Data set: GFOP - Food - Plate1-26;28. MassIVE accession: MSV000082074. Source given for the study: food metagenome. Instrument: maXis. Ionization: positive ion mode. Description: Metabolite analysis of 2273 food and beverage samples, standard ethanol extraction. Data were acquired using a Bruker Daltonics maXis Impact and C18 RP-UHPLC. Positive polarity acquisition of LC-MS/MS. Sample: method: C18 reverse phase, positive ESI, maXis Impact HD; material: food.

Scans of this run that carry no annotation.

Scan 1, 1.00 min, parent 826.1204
# ++++ (> 70 %)
622.029
# ++ (10–30 %)
623.032 205.097 188.070
# + (≤ 10 %)
644.010 624.032 540.009 206.102 203.053 189.074

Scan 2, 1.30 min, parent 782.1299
# ++++ (> 70 %)
144.080
# +++ (30–70 %)
161.107
# ++ (10–30 %)
622.029
# + (≤ 10 %)
623.032 162.110 159.064 145.083

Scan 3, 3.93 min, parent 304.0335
# ++++ (> 70 %)
257.044 229.048
# +++ (30–70 %)
285.045 274.043 219.021 201.053 161.013 153.008 137.024 116.987 110.978 98.976

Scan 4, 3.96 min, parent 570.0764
# ++++ (> 70 %)
303.050
# +++ (30–70 %)
529.095 395.029 325.031
# ++ (10–30 %)
521.062 503.046 487.082 377.016 324.021 304.050 271.042 227.053 163.038
# + (≤ 10 %)
530.101 527.043 504.060 396.032 127.041

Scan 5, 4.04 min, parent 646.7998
# ++++ (> 70 %)
535.761
# +++ (30–70 %)
646.798 616.786 565.772 536.262 526.758
# ++ (10–30 %)
617.791 617.290 592.384 566.274 556.765 536.766 527.760 527.256 512.244 457.710 457.204 145.048

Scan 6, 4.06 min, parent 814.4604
# ++++ (> 70 %)
814.462 754.440
# +++ (30–70 %)
755.444
# ++ (10–30 %)
634.391 592.388 574.375
# + (≤ 10 %)
756.449 652.418 635.396 616.788 593.391 577.334 575.373 545.349 435.274 365.105 256.216 255.209

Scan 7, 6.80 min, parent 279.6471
# ++++ (> 70 %)
184.073
# +++ (30–70 %)
104.109
# ++ (10–30 %)
228.979 216.977 198.969 180.959 172.953 162.948 149.014 136.930 131.003 125.000 112.991
# + (≤ 10 %)
217.989 190.965 185.076 154.941 86.097

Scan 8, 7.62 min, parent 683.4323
# ++++ (> 70 %)
683.438
# +++ (30–70 %)
335.260 244.152
# ++ (10–30 %)
522.383 504.375 336.263 261.221 226.147 184.075 124.113
# + (≤ 10 %)
505.379 170.117

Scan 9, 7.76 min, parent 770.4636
# ++++ (> 70 %)
611.433 277.181
# +++ (30–70 %)
629.443 612.435
# ++ (10–30 %)
770.462 630.445 351.218 335.258 278.184 249.186 137.060
# + (≤ 10 %)
752.450 613.441 336.261 320.227 295.193 250.189 231.175

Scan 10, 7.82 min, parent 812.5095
# ++++ (> 70 %)
184.074
# ++ (10–30 %)
812.514
# + (≤ 10 %)
794.503 185.078 104.103 86.097

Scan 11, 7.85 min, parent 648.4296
# ++++ (> 70 %)
145.062
# +++ (30–70 %)
199.071
# ++ (10–30 %)
519.382 274.104 256.094 146.064 130.048
# + (≤ 10 %)
520.385 505.395 501.377 467.370 416.356 337.273 337.100 270.318 211.074 153.066 99.056

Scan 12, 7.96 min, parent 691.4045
# ++++ (> 70 %)
691.405
# ++ (10–30 %)
519.300 184.073
# + (≤ 10 %)
688.462 597.493 520.299 414.178 413.177 335.258 270.312 261.219 229.149 185.076 109.097
